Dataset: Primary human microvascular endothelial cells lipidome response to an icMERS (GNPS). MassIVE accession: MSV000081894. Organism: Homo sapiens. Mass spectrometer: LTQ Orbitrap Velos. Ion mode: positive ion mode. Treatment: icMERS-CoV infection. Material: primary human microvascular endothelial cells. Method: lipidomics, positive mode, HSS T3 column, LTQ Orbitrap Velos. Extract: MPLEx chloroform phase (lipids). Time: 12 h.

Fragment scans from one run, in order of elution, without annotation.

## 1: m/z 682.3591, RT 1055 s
strong (>30%): 637.2953 665.4296
medium (5-30%): 255.2020
weak (<5%): 626.3201 673.4476 674.0506

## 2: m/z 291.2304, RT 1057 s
strong (>30%): 273.2207 291.2310
medium (5-30%): 109.1008 147.1165 245.2258 255.2102
weak (<5%): 95.0850 121.1008 123.1165 135.1166 137.1322 149.1319 151.1476 153.0906 153.1268 163.1477 167.1427 179.1067 195.1374 199.1474 203.1786 235.1685

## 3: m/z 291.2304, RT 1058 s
strong (>30%): 273.2148
medium (5-30%): 147.1319 235.1612 245.2095 255.2114 273.9002
weak (<5%): 109.0968 123.1491 151.1110 153.1258 163.1932 167.1297 181.1171 195.2068 203.1738

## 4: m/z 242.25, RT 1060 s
strong (>30%): 207.1536 224.1768 225.1900
medium (5-30%): 129.0738 144.1636 154.1784 183.1337 206.2264 207.8035
weak (<5%): 74.0473 97.1054 113.0680 127.0750 140.1454 151.1991 156.1412 157.0846 158.0547 173.0988 184.1609 185.1913 187.1161

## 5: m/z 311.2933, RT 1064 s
strong (>30%): 109.1087 123.1289 151.1626 165.1375 191.1756 275.2426 293.2719
medium (5-30%): 81.1062 95.0953 97.1193 111.0903 125.1019 127.0961 137.1230 149.1717 179.1469 193.1870 205.1975 233.2587 249.2221 251.2769 267.2563

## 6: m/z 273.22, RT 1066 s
strong (>30%): 273.2206
medium (5-30%): 147.1166 217.1584 255.2102
weak (<5%): 109.1009 121.1009 127.1115 133.1010 135.0802 145.1009 149.1323 159.1164 167.1428 175.1116 189.1272 191.1425 199.1476 203.1428 215.1792 231.1733 245.2261 255.1739

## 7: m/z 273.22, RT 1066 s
strong (>30%): 147.1267 167.1406 255.2237
medium (5-30%): 127.1644 149.1403 159.1291 173.1571 185.1779 189.1246 199.2082 203.1673 215.1835 217.1650 229.1885 231.1515 245.2163
weak (<5%): 135.0511 177.1642 191.2378 213.1396 227.1739 256.1289

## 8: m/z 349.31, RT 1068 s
strong (>30%): 331.2921
medium (5-30%): 95.1305 97.1290 109.1403 111.0758 119.0353 123.1457 125.1539 133.0871 137.1697 149.1417 151.1887 163.1833 181.2148 191.2264 235.1920 247.3062 251.2722 265.2056 291.1674 293.2213 313.3903

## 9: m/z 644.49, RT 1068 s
strong (>30%): 133.0855
medium (5-30%): 117.0906 177.1116
weak (<5%): 97.1006 111.1164 131.0699 169.1941 175.0959 255.2305 256.2350 257.2486

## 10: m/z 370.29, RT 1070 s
strong (>30%): 227.1094 353.2741
weak (<5%): 248.2023 281.2480 314.1099 315.2563 335.3154

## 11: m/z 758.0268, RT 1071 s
strong (>30%): 340.0040
medium (5-30%): 122.0752 184.0745 186.1693 255.2310 281.2474 282.2507 338.1478 346.2214 356.9767 467.8124 472.9233 536.1520 646.4520 661.7248

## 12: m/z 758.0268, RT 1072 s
strong (>30%): 339.9936 740.6470
medium (5-30%): 184.1269 255.2522 281.2805 282.2723 308.9941 503.1479 645.5773 646.6581 659.5627 671.5465 698.7505 722.7259 739.8091 741.6107 748.9778
weak (<5%): 639.7289 685.4786 699.8715 723.6149 726.7943

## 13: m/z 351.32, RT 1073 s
strong (>30%): 333.3121 335.3194
medium (5-30%): 109.1440 123.0714 151.1526 191.2231 293.2868 315.2497 334.3766
weak (<5%): 95.1025 125.0768 149.0981 167.1124 177.1124 193.2219 207.2613 209.1382 219.1959 229.1020 239.1718 295.0898 305.3094

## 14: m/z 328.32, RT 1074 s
strong (>30%): 310.3188 311.2192
medium (5-30%): 300.3312
weak (<5%): 185.1046 250.8735 253.0955 267.1397 272.2665 283.2334 292.2955

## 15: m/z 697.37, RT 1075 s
strong (>30%): 639.4114
medium (5-30%): 323.4023 565.4920 591.1750 599.5995 637.4599 638.4490 669.4844 679.7410 680.5149 689.3317
weak (<5%): 340.0369 355.3705 512.4988 567.3622 577.6768 592.3632 609.5407 610.6824 636.8389 678.5853 688.5078

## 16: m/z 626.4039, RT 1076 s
strong (>30%): 341.1987 609.3774
medium (5-30%): 553.3703
weak (<5%): 285.1601 309.2922

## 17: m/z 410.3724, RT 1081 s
strong (>30%): 352.3684 392.3489 393.2987
medium (5-30%): 130.0784 210.1509 250.2560 287.3086 350.4051 354.2506 364.3157 368.9745 374.4109 391.4800
weak (<5%): 211.2477 221.1741 280.2247 288.2842 312.3355 336.1823 340.2968 365.3645 375.3237

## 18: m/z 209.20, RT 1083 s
strong (>30%): 149.0256 167.1454 191.1300
medium (5-30%): 139.0927 182.2218
weak (<5%): 125.1421 137.1402 173.0689 180.9965 209.1993

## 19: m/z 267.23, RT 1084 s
strong (>30%): 249.2209 267.2312
medium (5-30%): 95.0850 97.1007 109.1008 113.0593 123.1165 137.1322 141.0908 151.1478 155.1062 165.1270 165.1635 179.1427 183.1376 191.1791 221.2261 231.2105
weak (<5%): 111.1165 137.0959 197.1532 249.2574

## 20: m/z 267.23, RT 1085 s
strong (>30%): 249.2070
medium (5-30%): 109.0811 111.1180 123.1105 137.1527 151.1592 165.1872 169.2159 179.1466 183.1661 193.1943 211.1505 221.2365 231.2199
weak (<5%): 83.0947 95.0993 125.1018 127.0632 163.1657 191.2158 197.1548 207.1334

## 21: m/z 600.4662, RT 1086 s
strong (>30%): 133.0856 177.1116
medium (5-30%): 117.0906 184.0728 257.2483
weak (<5%): 97.1006 99.1164 111.1163 113.1321 131.0700 169.1948 213.2208 221.1378 415.2536 489.2362 554.2614

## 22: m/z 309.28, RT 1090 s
strong (>30%): 251.2039 291.2763
medium (5-30%): 109.1216 149.1150 151.1209 165.1287 235.1997 253.2571 267.2320 273.3310 277.1894 292.3228
weak (<5%): 97.0473 167.1770 179.2190 181.2057 189.2181 193.1711 207.1904 225.1304 233.2237 249.2053

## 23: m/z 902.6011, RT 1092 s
strong (>30%): 255.2188 885.6561
medium (5-30%): 885.0124
weak (<5%): 631.3903

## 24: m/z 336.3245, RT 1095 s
strong (>30%): 301.2882 319.2987 336.3241
medium (5-30%): 95.0850 97.1007 109.1007 111.1164 114.0910 121.1008 123.1166 128.1066 133.1008 135.1166 137.1323 142.1223 147.1167 149.1322 151.1478 161.1321 170.1534 175.1477 240.2315

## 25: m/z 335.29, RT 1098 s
strong (>30%): 317.3152
medium (5-30%): 109.1209 123.1185 193.2462 195.1306 207.1862 209.2393 219.1885 221.2617 223.2257 235.2678 237.2128 251.2329 279.2680 289.3197 299.3098
weak (<5%): 135.1720 149.1719 177.1656 233.2430 261.1541 275.2959

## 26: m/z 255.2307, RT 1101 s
strong (>30%): 195.1115 199.1595 237.1934
medium (5-30%): 123.0762 145.1605 157.1822 171.2039 185.1607 213.2174 219.1957 227.2890 238.2351 255.2307
weak (<5%): 111.0626 137.0933 139.1761 147.1251 159.1316 167.1794 181.2133 209.0746 220.2551

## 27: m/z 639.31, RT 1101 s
strong (>30%): 583.2480
medium (5-30%): 369.1818 394.0891 395.0910 526.1829 527.1857 582.2448 611.3253 639.3129
weak (<5%): 181.0258 337.0230 338.0266 339.0281 393.0858 433.1530 471.1233

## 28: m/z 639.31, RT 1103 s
strong (>30%): 583.2972
medium (5-30%): 582.4504 611.3800
weak (<5%): 527.2603 583.9134

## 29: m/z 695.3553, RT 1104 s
strong (>30%): 686.6453
medium (5-30%): 637.5075 639.3542 677.7544 678.5154
weak (<5%): 184.0389 227.2683 281.3143 283.2806 309.3377 310.3538 443.9915 545.4421 583.5271 618.5118 634.5739 635.5983 648.6755 664.9451 665.6476 687.5844

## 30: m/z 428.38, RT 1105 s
strong (>30%): 410.3125 411.3190
medium (5-30%): 285.1941 299.1453 318.9825 340.9821 365.4066 368.3371 383.3394 392.3951 393.3249
weak (<5%): 223.2061 267.2209 270.2256 271.2821 326.3221 347.3571 351.3712 354.3476 358.9458 370.4028 382.4587

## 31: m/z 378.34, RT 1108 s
strong (>30%): 360.3141 361.3505
medium (5-30%): 99.0999 113.0196 115.1290 196.2225 227.2064 248.1812 257.1816 266.2777 305.2382 315.2843 322.3112 333.3474 342.3915 343.3229
weak (<5%): 111.1416 167.1992 195.1669 255.2120 319.3415 332.2598

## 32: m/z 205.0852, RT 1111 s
strong (>30%): 148.9936
medium (5-30%): 95.1126 109.1013 121.1222 135.0609 177.2240 187.2207
weak (<5%): 81.0849 107.1462 147.0027 163.1757

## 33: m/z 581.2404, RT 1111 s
strong (>30%): 393.0862 525.1801 581.2423
medium (5-30%): 239.0470 337.0236 469.1177 526.1835
weak (<5%): 147.1169 295.1093 394.0893

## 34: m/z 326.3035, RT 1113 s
strong (>30%): 298.3210
medium (5-30%): 183.0852 291.3351 308.2769 309.2544
weak (<5%): 270.1964 290.2329

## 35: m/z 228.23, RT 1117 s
strong (>30%): 193.1621 211.1859
medium (5-30%): 210.2356
weak (<5%): 135.1098 155.1888 170.2189

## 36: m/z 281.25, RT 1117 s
strong (>30%): 235.2694 263.2025
medium (5-30%): 123.0706 137.0966 151.1349 155.0791 165.1392 169.0408 179.1565 183.1449 197.1228 205.1047 206.1222 207.1053 211.1631 225.2572 245.2280 246.2452 264.2301
weak (<5%): 109.1017 141.0323 193.2074

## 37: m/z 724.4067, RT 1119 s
strong (>30%): 706.7162 707.5889 715.7266
medium (5-30%): 184.0881 283.3138 364.3174 489.4252 521.9413 539.5093 566.5710 573.1628 637.4697 638.4180 647.1425 661.5446 666.5205 673.0272 688.7844 689.5669 692.5850 694.8073 704.3882

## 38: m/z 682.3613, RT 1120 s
strong (>30%): 637.4051 665.5291
medium (5-30%): 255.2470 664.6335
weak (<5%): 673.5383 674.1489

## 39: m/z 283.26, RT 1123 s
strong (>30%): 247.2490 265.2688
medium (5-30%): 109.0549 123.1073 137.1317 149.1596 151.1605 163.2143 177.2219 207.1811 213.0842 241.1935 283.2627
weak (<5%): 85.1020 111.1403 135.1346 155.1543 165.1278 169.1887 181.1346 191.2161 227.1589

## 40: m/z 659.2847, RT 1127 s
strong (>30%): 641.4456 642.4713 650.9295
medium (5-30%): 283.2882 459.3569 460.2914 546.5730 624.3401 639.5818
weak (<5%): 547.4212

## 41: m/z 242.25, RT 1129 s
strong (>30%): 207.1925 225.1960
medium (5-30%): 111.0864 201.2576 214.0941
weak (<5%): 56.9900 99.0991 121.1441 143.1377 169.1355 170.1351 182.1293 183.1977 186.2154 215.2495

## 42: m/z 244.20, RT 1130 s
strong (>30%): 181.1572

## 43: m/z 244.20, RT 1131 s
strong (>30%): 226.2515 227.2108
medium (5-30%): 149.0788 167.1742 187.1971 199.2066
weak (<5%): 109.0856 123.0188 148.0508 153.0739 154.0977 202.2238 213.1894 215.1834 216.1597

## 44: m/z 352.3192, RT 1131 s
strong (>30%): 335.2936
medium (5-30%): 95.0850 97.1006 109.1008 121.1008 123.1165 135.1166 137.1322 141.1270 142.1586 149.1321 161.1320 195.1739 299.2724 307.2987 317.2831 352.3207
weak (<5%): 151.1477 179.1427 209.1530 251.1999 289.2883

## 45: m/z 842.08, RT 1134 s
strong (>30%): 340.0234 468.0173 825.0317
medium (5-30%): 486.1326 824.0251 825.7288
weak (<5%): 281.3112 440.0942 657.7224 784.5211

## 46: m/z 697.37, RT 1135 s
strong (>30%): 639.4641
medium (5-30%): 323.4036 591.3174 592.4507 599.5923 610.6263 637.4420 638.6426 669.4529 679.5239 680.4012 688.1733 689.0186
weak (<5%): 339.9750 471.4490 509.1617 512.4975 597.4829 621.5693 628.5482 641.1793 678.6700

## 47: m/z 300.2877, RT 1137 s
strong (>30%): 283.2626 300.2902
medium (5-30%): 95.0850 109.1008 140.1430 239.2368 282.2785 282.3143
weak (<5%): 97.1007 111.1170 123.1163 132.1023 239.9960 263.7325 272.2961

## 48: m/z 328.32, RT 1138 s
strong (>30%): 328.3200
medium (5-30%): 267.2674 300.3161 310.3096
weak (<5%): 299.3134

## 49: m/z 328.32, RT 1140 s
strong (>30%): 310.2925
medium (5-30%): 267.2173 268.2208 300.3193 311.2027 328.3249
weak (<5%): 177.0184 217.2490 251.0576 253.0241 271.2134 272.2880 273.2735 292.2158 296.3330

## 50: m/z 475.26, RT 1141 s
strong (>30%): 363.1448 401.1863 419.1970
medium (5-30%): 307.0722 307.1084 345.1241 475.2581
weak (<5%): 457.2474

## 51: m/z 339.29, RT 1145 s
strong (>30%): 321.2923
medium (5-30%): 151.1646 265.2643 283.2108 293.2975 303.3724 322.3204
weak (<5%): 95.1248 109.1415 123.1116 137.1770 149.1467 181.1839 193.2164 195.1724 227.2055 237.2059 255.2275 263.2511 279.2574 281.2347 304.3142

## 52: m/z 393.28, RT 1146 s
strong (>30%): 337.0540 375.3652 376.2830
medium (5-30%): 263.1797 393.2797
weak (<5%): 109.1217 123.1134 222.2104 233.2677 250.1660 251.1947 262.2112 271.1976 309.0369 335.3243 337.9322 347.2968 357.3635

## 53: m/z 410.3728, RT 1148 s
strong (>30%): 352.3516 392.3469 393.2921
medium (5-30%): 288.1768 336.3042 350.3284 354.2685 364.0929 365.2279 368.2952 374.3153 375.3192 382.4167 391.3366
weak (<5%): 140.1263 287.3007 347.2930 351.2389 353.2658 366.3254 369.2386 373.2834

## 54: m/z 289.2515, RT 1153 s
strong (>30%): 271.2414 289.2518
medium (5-30%): 149.0594 163.1479 191.1064 191.1792 215.1790 233.1895
weak (<5%): 95.0850 109.1008 123.1165 135.0802 135.1165 137.1323 147.1167 149.1321 175.1476 177.1636 187.1114 217.1947 219.1374 271.2053

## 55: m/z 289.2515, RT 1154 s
strong (>30%): 215.1568 233.1632 271.2142
medium (5-30%): 149.0733 151.0875 163.1373 177.1318 191.1420 205.1136 217.1557 219.1256
weak (<5%): 107.0700 109.0724 135.0880 165.0981 175.1324 189.1685 201.1676 203.1608 231.1645 243.1986 261.1758

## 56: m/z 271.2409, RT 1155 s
strong (>30%): 147.1323 149.1376 163.1948 175.1663 201.1995 215.2113 253.2392
medium (5-30%): 107.1249 119.1126 121.0982 123.1269 133.1554 135.1254 159.1520 173.2254 177.1896 187.2381 189.2415 211.2486 235.2663
weak (<5%): 81.1012 165.1477

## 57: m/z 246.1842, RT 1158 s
strong (>30%): 190.1974 219.2204 229.2515
medium (5-30%): 56.9581 122.1461 135.0154 149.0442 151.1781 151.9308 162.2117 164.1946 171.0967 172.1721 173.1564 176.2271 177.1004 228.0714
weak (<5%): 112.0224 117.1567 121.1528 124.0399 138.1757

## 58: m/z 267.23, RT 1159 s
strong (>30%): 109.1008 123.1165 137.1322 183.1376 249.2209 267.2310
medium (5-30%): 95.0850 97.1007 111.1165 113.0593 123.0801 137.0959 141.0907 151.1114 151.1478 165.1270 165.1635 179.1426 193.1581 221.2258 231.2101 249.2577

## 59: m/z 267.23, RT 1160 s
strong (>30%): 249.2260
medium (5-30%): 95.0929 97.1074 109.1088 111.1046 137.1276 151.1375 165.1535 169.1045 183.1830 197.1469 221.2079 231.2419
weak (<5%): 125.1167 127.1330 141.1430 155.1698 163.1195 181.1974 209.1550 211.1609 225.2609

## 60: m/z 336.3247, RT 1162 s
strong (>30%): 301.2882 319.2985 336.3236
medium (5-30%): 95.0850 97.1007 109.1008 111.1163 114.0909 121.1008 123.1165 128.1066 133.1007 135.1165 137.1322 142.1223 147.1167 149.1320 151.1477 156.1380 161.1322 163.1477 175.1473

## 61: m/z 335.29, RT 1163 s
strong (>30%): 317.3299
medium (5-30%): 109.1304 123.1560 137.1622 149.1127 179.1975 195.2165 207.1815 209.1701 221.1856 223.1864 233.2249 235.2417 237.2909 251.2055 265.2097 279.2100 289.2488 299.2877
weak (<5%): 187.2076 307.2466 318.2359

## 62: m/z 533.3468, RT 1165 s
strong (>30%): 392.3363 421.3835 515.4369 516.4108 524.6114
medium (5-30%): 255.2678 324.3167 391.4134 393.3726 439.3437 445.4836 459.3384 469.3553 473.2907 474.2763 475.4010 477.3087 487.2561 497.4421 498.3790 513.5626 514.7585

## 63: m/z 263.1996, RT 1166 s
strong (>30%): 175.1114 263.1999
medium (5-30%): 109.1008 123.1165 135.0802 147.0802 149.0958 151.0750 161.0958 165.0907 179.1063 189.1272 245.1895 245.2260
weak (<5%): 95.0850 97.1007 107.0488 133.0644 163.1115 177.1272 203.1431 207.1372
